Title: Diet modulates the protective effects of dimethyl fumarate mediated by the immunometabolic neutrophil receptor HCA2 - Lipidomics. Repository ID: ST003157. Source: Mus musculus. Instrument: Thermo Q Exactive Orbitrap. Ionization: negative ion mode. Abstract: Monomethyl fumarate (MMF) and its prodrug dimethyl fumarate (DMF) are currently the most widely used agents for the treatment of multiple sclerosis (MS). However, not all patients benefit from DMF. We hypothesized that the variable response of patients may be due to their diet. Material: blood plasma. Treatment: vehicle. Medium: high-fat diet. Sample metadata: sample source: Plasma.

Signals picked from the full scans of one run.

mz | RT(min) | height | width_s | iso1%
1485.5967 | 16.83 | 1.2e5 | 22 | 67
1393.5614 | 16.83 | 1.2e5 | 21 | 54
1211.7480 | 16.83 | 1.0e5 | 21 | -
2028.3276 | 16.83 | 9.1e4 | 17 | 150
1447.6164 | 16.83 | 7.2e4 | 19 | -
754.6564 | 16.83 | 5.6e4 | 15 | -
724.6477 | 16.83 | 4.5e4 | 21 | -
888.6709 | 16.88 | 2.5e5 | 22 | 48
1008.7405 | 16.88 | 1.2e5 | 23 | 72
686.4266 | 16.88 | 1.1e5 | 24 | -
1345.5583 | 16.88 | 9.5e4 | 21 | 60
1034.7558 | 16.88 | 6.8e4 | 24 | -
948.7089 | 16.88 | 6.1e4 | 32 | -
888.7170 | 16.88 | 4.5e4 | 14 | -
900.7168 | 16.92 | 7.5e5 | 10 | 68
992.6657 | 16.92 | 6.3e5 | 9 | 58
784.6242 | 16.92 | 5.8e5 | 12 | 54
870.7049 | 16.92 | 3.7e5 | 7 | -
1105.8719 | 16.92 | 2.6e5 | 9 | 38
1672.3854 | 16.92 | 2.6e5 | 9 | -
1060.6518 | 16.92 | 1.9e5 | 9 | 68
1876.3434 | 16.92 | 1.7e5 | 9 | -
938.6309 | 16.92 | 1.6e5 | 6 | -
1807.3542 | 16.92 | 1.5e5 | 10 | 134
1128.6396 | 16.92 | 1.3e5 | 7 | -
1944.3286 | 16.92 | 1.2e5 | 9 | 64
940.6227 | 16.92 | 1.2e5 | 6 | -
933.7161 | 16.92 | 1.2e5 | 7 | -
852.6132 | 16.92 | 1.1e5 | 11 | 61
1196.6300 | 16.92 | 8.5e4 | 9 | 67
1668.3832 | 16.92 | 8.2e4 | 7 | 80
2079.3026 | 16.92 | 8.1e4 | 12 | -
914.6487 | 16.92 | 7.2e4 | 9 | 65
1182.5604 | 16.92 | 6.3e4 | 9 | -
973.5911 | 16.92 | 6.1e4 | 7 | -
833.6236 | 16.92 | 5.3e4 | 13 | -
1033.7477 | 16.92 | 4.1e4 | 30 | -
974.5889 | 16.94 | 1.2e5 | 7 | 59
1172.7860 | 16.94 | 1.2e5 | 10 | -
1736.3687 | 16.94 | 8.0e4 | 7 | -
970.6700 | 16.94 | 6.2e4 | 9 | -
1264.6152 | 16.94 | 5.1e4 | 9 | -
920.6005 | 16.94 | 4.8e4 | 9 | -
734.4999 | 16.94 | 4.7e4 | 40 | -
682.5934 | 16.98 | 3.8e5 | 10 | -
984.7439 | 16.98 | 1.3e5 | 19 | 68
1607.5559 | 16.98 | 1.1e5 | 29 | 71
1058.7585 | 16.98 | 7.5e4 | 10 | 67
886.7118 | 16.98 | 6.5e4 | 18 | -
1239.7720 | 16.98 | 3.7e4 | 12 | -
509.4961 | 16.98 | 3.6e4 | 70 | -
694.6376 | 17.00 | 7.1e5 | 10 | 46
938.6905 | 17.00 | 6.9e5 | 18 | 60
648.6320 | 17.00 | 4.4e5 | 10 | 51
709.6125 | 17.00 | 3.8e5 | 10 | 44
1006.6782 | 17.00 | 1.4e5 | 16 | 62
684.6106 | 17.00 | 1.3e5 | 9 | -
712.6289 | 17.00 | 1.1e5 | 7 | -
1074.6673 | 17.00 | 6.8e4 | 16 | -
976.7399 | 17.03 | 1.1e5 | 10 | 65
1142.6560 | 17.03 | 6.7e4 | 14 | 61
1210.6453 | 17.03 | 3.8e4 | 12 | -
1278.6336 | 17.03 | 3.5e4 | 12 | -
780.5959 | 17.09 | 1.6e5 | 11 | 53
1147.7851 | 17.09 | 1.1e5 | 14 | 70
998.7633 | 17.09 | 9.8e4 | 9 | 66
738.6657 | 17.09 | 7.4e4 | 16 | 42
1066.7510 | 17.09 | 4.6e4 | 7 | 64
692.6592 | 17.12 | 4.8e4 | 9 | 56
911.6452 | 17.12 | 4.4e4 | 9 | 73
622.6181 | 17.14 | 6.7e5 | 9 | 42
685.6147 | 17.14 | 4.0e5 | 9 | 43
658.5955 | 17.14 | 3.3e5 | 9 | 41
1002.7584 | 17.14 | 7.3e4 | 14 | 68
834.6433 | 17.14 | 6.8e4 | 14 | 56
832.6084 | 17.14 | 3.6e4 | 61 | -
706.6402 | 17.18 | 1.5e5 | 11 | 57
810.6432 | 17.18 | 9.0e4 | 23 | 45
660.6341 | 17.18 | 8.1e4 | 9 | 53
723.6308 | 17.18 | 5.4e4 | 9 | -
696.6114 | 17.18 | 5.3e4 | 11 | -
836.6594 | 17.18 | 5.2e4 | 11 | 58
686.4287 | 17.22 | 9.7e4 | 32 | 44
658.3972 | 17.22 | 7.9e4 | 32 | 45
844.6475 | 17.22 | 3.9e4 | 19 | -
676.3996 | 17.24 | 9.6e4 | 33 | -
952.7434 | 17.24 | 6.4e4 | 11 | 56
678.3976 | 17.24 | 3.9e4 | 36 | -
714.4599 | 17.27 | 5.6e4 | 32 | -
1034.7602 | 17.27 | 3.8e4 | 23 | 68
914.6907 | 17.30 | 6.2e5 | 18 | 57
982.6781 | 17.30 | 1.3e5 | 15 | 55
756.5941 | 17.30 | 6.8e4 | 9 | 52
1050.6669 | 17.30 | 6.7e4 | 17 | 77
1118.6543 | 17.30 | 5.4e4 | 15 | 58
974.7642 | 17.30 | 4.0e4 | 13 | 55
1186.6408 | 17.30 | 3.8e4 | 18 | 72
729.6393 | 17.32 | 5.4e5 | 12 | 48
984.7469 | 17.32 | 4.1e5 | 10 | 64
677.5540 | 17.32 | 3.7e5 | 8 | 54
802.5639 | 17.32 | 3.3e5 | 7 | 47
555.4802 | 17.32 | 1.8e5 | 10 | 43
858.7112 | 17.32 | 1.2e5 | 8 | -
756.6751 | 17.32 | 1.0e5 | 12 | 55
780.6364 | 17.32 | 9.1e4 | 10 | 66
863.7171 | 17.32 | 8.1e4 | 14 | -
1052.7324 | 17.32 | 7.7e4 | 10 | 69
828.5806 | 17.32 | 6.6e4 | 8 | -
830.5467 | 17.32 | 6.1e4 | 8 | -
828.5453 | 17.32 | 5.3e4 | 10 | 47
812.7009 | 17.32 | 5.1e4 | 10 | -
765.5615 | 17.32 | 4.5e4 | 10 | 62
960.8311 | 17.32 | 4.1e4 | 8 | -
822.6414 | 17.32 | 4.0e4 | 8 | 60
1322.6137 | 17.32 | 3.5e4 | 18 | 57
724.6496 | 17.36 | 1.5e5 | 11 | 51
796.5225 | 17.36 | 1.3e5 | 11 | 51
694.6390 | 17.36 | 1.0e5 | 18 | -
794.5994 | 17.36 | 6.7e4 | 10 | 55
978.7587 | 17.36 | 5.4e4 | 16 | 69
794.5560 | 17.36 | 5.0e4 | 8 | -
714.5438 | 17.36 | 4.7e4 | 11 | 41
1197.8013 | 17.36 | 4.1e4 | 10 | 82
1010.7632 | 17.39 | 2.2e5 | 15 | 77
779.5398 | 17.39 | 2.2e5 | 10 | 49
769.5109 | 17.39 | 1.4e5 | 10 | 58
762.5295 | 17.39 | 1.1e5 | 11 | 51
748.6094 | 17.39 | 9.2e4 | 9 | 53
498.7859 | 17.39 | 7.4e4 | 17 | -
928.8008 | 17.39 | 6.9e4 | 9 | 56
762.5612 | 17.39 | 6.5e4 | 11 | 42
1078.7478 | 17.39 | 5.1e4 | 11 | 71
352.8546 | 17.39 | 4.5e4 | 15 | -
677.4023 | 17.39 | 4.2e4 | 33 | -
757.6490 | 17.39 | 3.9e4 | 9 | 63
894.6631 | 17.39 | 3.8e4 | 12 | 73
664.6283 | 17.41 | 7.3e4 | 14 | 51
512.8014 | 17.41 | 7.2e4 | 17 | -
500.7867 | 17.41 | 3.5e4 | 18 | -
1084.7750 | 17.41 | 3.5e4 | 20 | 79
710.6344 | 17.44 | 4.8e4 | 15 | -
873.7124 | 17.47 | 8.3e5 | 19 | 52
942.7036 | 17.47 | 1.2e5 | 17 | 31
1028.7765 | 17.47 | 8.5e4 | 10 | 67
1033.7533 | 17.47 | 3.6e4 | 15 | -
813.6900 | 17.49 | 8.0e4 | 13 | 53
836.6597 | 17.49 | 6.4e4 | 10 | 54
964.7086 | 17.49 | 4.0e4 | 14 | -
696.6534 | 17.49 | 3.9e4 | 17 | 32
870.7102 | 17.52 | 3.4e5 | 12 | 55
824.7043 | 17.52 | 1.2e5 | 12 | 53
887.6958 | 17.52 | 4.0e4 | 10 | 41
784.6277 | 17.55 | 6.6e4 | 17 | 47
1191.7890 | 17.57 | 1.1e5 | 21 | 78
960.7504 | 17.61 | 7.6e5 | 12 | 64
1028.7363 | 17.61 | 1.5e5 | 12 | 61
1096.7233 | 17.61 | 7.7e4 | 12 | 65
812.6605 | 17.61 | 7.7e4 | 12 | 37
1009.7555 | 17.61 | 6.6e4 | 13 | -
1164.7116 | 17.61 | 6.2e4 | 10 | 65
1232.6976 | 17.61 | 4.2e4 | 12 | 79
1300.6850 | 17.61 | 3.4e4 | 12 | 72
1123.7894 | 17.64 | 1.5e5 | 18 | 72
678.6462 | 17.64 | 1.1e5 | 10 | 44
986.7654 | 17.67 | 4.8e5 | 15 | 61
1054.7503 | 17.67 | 8.2e4 | 15 | 71
1060.7778 | 17.67 | 5.7e4 | 18 | 78
745.6197 | 17.67 | 4.6e4 | 11 | -
1122.7362 | 17.67 | 4.5e4 | 13 | -
1004.7762 | 17.67 | 3.7e4 | 13 | 79
1190.7250 | 17.67 | 3.6e4 | 15 | -
834.6454 | 17.69 | 1.6e5 | 11 | 56
1048.7669 | 17.69 | 9.3e4 | 13 | 67
900.7135 | 17.69 | 7.0e4 | 24 | 61
1059.7702 | 17.69 | 4.9e4 | 14 | -
902.6326 | 17.69 | 3.5e4 | 11 | 64
982.7999 | 17.72 | 1.4e5 | 11 | 59
1149.8046 | 17.72 | 7.8e4 | 26 | 74
1009.8046 | 17.72 | 5.8e4 | 19 | 46
786.6438 | 17.76 | 1.8e5 | 17 | 51
652.6299 | 17.76 | 9.9e4 | 11 | 50
720.6568 | 17.76 | 6.9e4 | 14 | 44
669.6204 | 17.76 | 4.8e4 | 9 | 50
1038.8619 | 17.76 | 4.5e4 | 9 | 69
682.6408 | 17.80 | 3.6e5 | 11 | 46
636.6348 | 17.80 | 2.1e5 | 11 | 49
699.6309 | 17.80 | 1.3e5 | 11 | 43
672.6120 | 17.80 | 1.2e5 | 11 | 45
936.7489 | 17.82 | 7.2e4 | 14 | 61
1008.8168 | 17.82 | 3.5e4 | 8 | -
1036.7787 | 17.87 | 8.2e4 | 36 | 69
963.7670 | 17.87 | 5.5e4 | 20 | 32
1035.7674 | 17.87 | 4.7e4 | 15 | -
716.6369 | 17.87 | 4.5e4 | 14 | -
736.6862 | 17.87 | 4.4e4 | 9 | -
680.6596 | 17.89 | 1.3e5 | 14 | 52
726.6655 | 17.89 | 1.2e5 | 14 | 53
810.6440 | 17.89 | 4.7e4 | 6 | 55
904.6452 | 17.89 | 4.7e4 | 9 | 89
1062.7903 | 17.89 | 4.6e4 | 16 | 58
836.6571 | 17.92 | 2.1e5 | 11 | 54
874.6925 | 17.92 | 1.4e5 | 21 | 53
1054.7431 | 17.92 | 7.4e4 | 11 | 79
1132.7999 | 17.92 | 5.4e4 | 16 | -
498.7861 | 17.92 | 4.9e4 | 12 | -
992.6958 | 17.92 | 4.4e4 | 14 | -
972.6310 | 17.92 | 3.6e4 | 7 | -
537.5281 | 17.92 | 3.4e4 | 151 | -
738.6637 | 17.94 | 4.1e5 | 9 | 51
793.5546 | 17.94 | 4.1e5 | 11 | 50
810.5365 | 17.94 | 3.7e5 | 9 | 45
1344.2733 | 17.94 | 3.5e5 | 8 | 95
762.6245 | 17.94 | 3.4e5 | 9 | 50
1334.2458 | 17.94 | 3.4e5 | 8 | 102
708.6525 | 17.94 | 3.2e5 | 9 | 44
783.5258 | 17.94 | 2.3e5 | 11 | 59
942.8140 | 17.94 | 2.2e5 | 9 | 86
776.5440 | 17.94 | 2.0e5 | 13 | 43
808.6149 | 17.94 | 1.9e5 | 11 | 61
776.5756 | 17.94 | 1.6e5 | 9 | 61
814.5319 | 17.94 | 1.3e5 | 9 | 50
771.6646 | 17.94 | 1.0e5 | 9 | 48
728.5576 | 17.94 | 9.6e4 | 13 | 56
1352.1808 | 17.94 | 7.7e4 | 8 | -
848.6801 | 17.94 | 6.0e4 | 20 | 33
1024.7659 | 17.94 | 5.7e4 | 14 | 52
807.5699 | 17.94 | 5.6e4 | 11 | 68
748.8475 | 17.94 | 5.5e4 | 87 | -
392.3906 | 17.94 | 5.4e4 | 11 | -
1190.7218 | 17.94 | 4.5e4 | 7 | 64
707.6145 | 17.94 | 4.4e4 | 11 | -
1258.7069 | 17.94 | 4.2e4 | 11 | 53
1092.8415 | 17.94 | 3.4e4 | 12 | -
1004.7721 | 17.99 | 2.5e5 | 12 | 68
924.7103 | 17.99 | 1.4e5 | 16 | 66
1074.7745 | 17.99 | 6.2e4 | 13 | 77
1086.7890 | 17.99 | 5.2e4 | 13 | -
884.8195 | 17.99 | 4.0e4 | 17 | -
938.7971 | 17.99 | 3.7e4 | 17 | -
838.7173 | 18.03 | 4.7e4 | 9 | 43
1072.7589 | 18.03 | 4.5e4 | 12 | -
884.7231 | 18.05 | 1.6e5 | 12 | 50
887.7273 | 18.05 | 1.3e5 | 16 | 52
974.7618 | 18.05 | 4.9e4 | 13 | 70
1030.7904 | 18.08 | 7.3e4 | 10 | 62
958.6786 | 18.08 | 3.5e4 | 21 | 59
890.6908 | 18.11 | 1.5e5 | 24 | 57
812.6586 | 18.11 | 7.5e4 | 11 | 61
916.7077 | 18.16 | 1.7e5 | 21 | 58
980.7762 | 18.16 | 1.1e5 | 13 | 59
984.6952 | 18.19 | 3.8e4 | 23 | 54
1012.7805 | 18.25 | 4.3e5 | 13 | 68
1080.7670 | 18.25 | 9.1e4 | 13 | 63
1148.7539 | 18.25 | 4.7e4 | 13 | 82
1216.7409 | 18.25 | 4.5e4 | 11 | 61
726.6487 | 18.27 | 6.3e4 | 9 | -
939.6769 | 18.27 | 4.8e4 | 9 | 59
1007.7941 | 18.27 | 3.5e4 | 16 | 36
696.6555 | 18.34 | 8.4e5 | 12 | 51
650.6496 | 18.34 | 4.8e5 | 10 | 48
686.6268 | 18.34 | 2.8e5 | 12 | 48
713.6458 | 18.34 | 2.8e5 | 12 | 45
868.7453 | 18.34 | 2.5e5 | 10 | 62
1038.7945 | 18.34 | 1.2e5 | 20 | 77
885.7357 | 18.34 | 8.3e4 | 10 | 75
858.7173 | 18.34 | 6.1e4 | 8 | -
666.6450 | 18.34 | 5.8e4 | 10 | 43
1061.7854 | 18.34 | 4.1e4 | 10 | -
740.6819 | 18.37 | 1.3e5 | 14 | 43
862.6145 | 18.37 | 9.0e4 | 11 | 56
730.6537 | 18.37 | 4.5e4 | 14 | 56
694.6755 | 18.41 | 1.2e5 | 14 | 54
879.6048 | 18.41 | 4.2e4 | 10 | 68
1151.8203 | 18.44 | 1.5e5 | 13 | 73
986.8000 | 18.44 | 5.9e4 | 92 | -
985.8007 | 18.44 | 5.0e4 | 15 | -
1011.7698 | 18.44 | 4.1e4 | 19 | -
1464.6906 | 18.46 | 4.6e4 | 12 | 63
724.6865 | 18.46 | 4.1e4 | 11 | 49
708.6554 | 18.50 | 5.8e5 | 11 | 50
662.6495 | 18.50 | 3.1e5 | 11 | 46
1056.7668 | 18.50 | 2.3e5 | 12 | 70
698.6266 | 18.50 | 1.9e5 | 9 | 48
725.6458 | 18.50 | 1.8e5 | 9 | 46
1124.7546 | 18.50 | 1.2e5 | 12 | 73
1192.7419 | 18.50 | 1.1e5 | 12 | 64
1011.8171 | 18.50 | 1.0e5 | 11 | 67
938.7626 | 18.50 | 1.0e5 | 12 | 56
1037.7847 | 18.50 | 7.4e4 | 11 | -
1260.7283 | 18.50 | 7.4e4 | 12 | 70
1328.7156 | 18.50 | 6.4e4 | 10 | 70
1396.7038 | 18.50 | 5.3e4 | 12 | 85
692.6600 | 18.50 | 4.2e4 | 11 | 49
1532.6796 | 18.50 | 4.0e4 | 11 | 61
844.7456 | 18.55 | 1.0e5 | 9 | 51
870.7611 | 18.55 | 5.2e4 | 11 | 53
666.3717 | 18.59 | 6.5e4 | 9 | -
638.3404 | 18.59 | 5.7e4 | 9 | -
650.3667 | 18.59 | 5.3e4 | 21 | 36
352.8555 | 18.59 | 5.1e4 | 7 | -
668.3689 | 18.59 | 4.6e4 | 11 | -
640.3374 | 18.59 | 3.6e4 | 7 | -
1010.8368 | 18.61 | 1.5e5 | 11 | -
743.6049 | 18.64 | 6.4e4 | 10 | 49
964.7814 | 18.68 | 1.5e5 | 20 | 63
991.7978 | 18.68 | 1.1e5 | 29 | 32
1037.8364 | 18.68 | 3.4e4 | 15 | 52
868.7478 | 18.75 | 5.9e4 | 10 | 58
1014.7963 | 18.79 | 3.2e5 | 31 | 68
1082.7821 | 18.79 | 6.8e4 | 28 | 67
1150.7693 | 18.79 | 3.5e4 | 31 | 69
1032.8111 | 18.81 | 7.6e4 | 11 | 64
697.6528 | 18.81 | 4.9e4 | 8 | 48
710.6729 | 18.81 | 4.5e4 | 11 | 46
670.6334 | 18.81 | 3.6e4 | 8 | -
680.6622 | 18.85 | 1.5e5 | 13 | 50
505.5030 | 18.88 | 6.6e4 | 9 | 34
738.7041 | 18.93 | 5.9e4 | 12 | 47
676.6666 | 18.96 | 6.0e4 | 12 | 52
1008.8099 | 18.96 | 5.8e4 | 14 | 64
722.6728 | 19.01 | 1.3e5 | 12 | 48
1040.8117 | 19.04 | 1.7e5 | 14 | 66
676.3996 | 19.04 | 1.6e5 | 47 | 41
704.4311 | 19.04 | 9.9e4 | 44 | -
731.6041 | 19.04 | 5.3e4 | 11 | -
666.3705 | 19.04 | 4.9e4 | 49 | -
1108.7964 | 19.04 | 4.4e4 | 16 | 51
700.4803 | 19.04 | 3.8e4 | 52 | -
760.4942 | 19.04 | 3.5e4 | 42 | -
1221.7760 | 19.04 | 3.4e4 | 28 | -
932.8275 | 19.12 | 5.5e4 | 65 | -
1000.8138 | 19.12 | 4.2e4 | 62 | 26
902.7285 | 19.12 | 3.8e4 | 26 | 49
928.8405 | 19.15 | 1.8e5 | 63 | 19
686.4284 | 19.15 | 1.5e5 | 49 | 42
942.8559 | 19.15 | 1.3e5 | 66 | -
648.3688 | 19.15 | 1.2e5 | 31 | 44
658.3974 | 19.15 | 1.1e5 | 42 | 44
714.4597 | 19.15 | 8.2e4 | 60 | 50
820.7458 | 19.15 | 6.7e4 | 9 | 44
678.3974 | 19.15 | 6.0e4 | 44 | -
1078.8315 | 19.15 | 5.9e4 | 82 | -
732.4625 | 19.15 | 5.4e4 | 44 | -
742.4913 | 19.15 | 5.4e4 | 55 | -
888.8837 | 19.15 | 4.7e4 | 63 | -
962.7165 | 19.15 | 3.9e4 | 22 | 61
896.7767 | 19.19 | 7.4e4 | 12 | 55
846.7604 | 19.19 | 5.4e4 | 12 | 55
902.8415 | 19.19 | 3.7e4 | 67 | -
700.4454 | 19.19 | 3.5e4 | 52 | -
918.8117 | 19.23 | 7.3e4 | 68 | -
918.7215 | 19.23 | 6.7e4 | 24 | 60
1152.7866 | 19.23 | 5.5e4 | 28 | 75
809.8553 | 19.23 | 4.4e4 | 88 | -
1016.8118 | 19.27 | 4.5e5 | 28 | 66
966.7916 | 19.27 | 1.0e5 | 12 | 73
1084.7984 | 19.27 | 9.6e4 | 28 | 83
1220.7728 | 19.27 | 4.6e4 | 28 | -
705.4343 | 19.27 | 4.4e4 | 44 | -
706.4295 | 19.27 | 3.8e4 | 44 | -
1288.7617 | 19.27 | 3.6e4 | 31 | 90
768.7132 | 19.31 | 4.6e4 | 10 | -
722.7069 | 19.31 | 4.1e4 | 10 | -
1013.8305 | 19.36 | 1.1e5 | 20 | 64
666.8440 | 19.36 | 8.0e4 | 102 | -
1039.8521 | 19.36 | 4.9e4 | 16 | 85
644.9043 | 19.36 | 3.6e4 | 66 | -
1038.8618 | 19.36 | 3.5e4 | 10 | -
999.7241 | 19.39 | 2.0e5 | 10 | 71
992.8103 | 19.39 | 1.1e5 | 16 | 72
612.8709 | 19.39 | 5.7e4 | 76 | -
530.8672 | 19.39 | 5.3e4 | 73 | -
769.0914 | 19.39 | 4.8e4 | 95 | -
1090.8903 | 19.39 | 4.4e4 | 10 | 100
408.9074 | 19.39 | 3.8e4 | 73 | -
1019.8288 | 19.45 | 9.7e4 | 28 | 30
988.7288 | 19.45 | 6.2e4 | 16 | 68
968.8043 | 19.45 | 3.4e4 | 20 | -
1042.8258 | 19.49 | 1.3e5 | 39 | 68
598.8557 | 19.49 | 9.0e4 | 93 | -
630.8887 | 19.49 | 7.2e4 | 107 | -
698.8762 | 19.49 | 7.1e4 | 68 | -
734.8319 | 19.49 | 6.1e4 | 129 | -
680.8595 | 19.49 | 6.0e4 | 75 | -
544.8829 | 19.49 | 3.7e4 | 76 | -
619.9065 | 19.49 | 3.6e4 | 134 | -
656.8881 | 19.53 | 6.9e5 | 84 | 11
724.8764 | 19.53 | 5.1e5 | 68 | 13
792.8643 | 19.53 | 3.9e5 | 65 | 14
738.8920 | 19.53 | 2.7e5 | 68 | 12
860.8524 | 19.53 | 2.6e5 | 65 | 16
806.8799 | 19.53 | 2.0e5 | 68 | 15
646.8593 | 19.53 | 1.9e5 | 87 | -
714.8475 | 19.53 | 1.6e5 | 68 | 10
874.8680 | 19.53 | 1.5e5 | 68 | 21
996.8279 | 19.53 | 1.4e5 | 66 | -
782.8355 | 19.53 | 1.2e5 | 65 | 14
605.8912 | 19.53 | 9.5e4 | 128 | 17
850.8237 | 19.53 | 9.4e4 | 74 | -
660.8748 | 19.53 | 7.6e4 | 83 | -
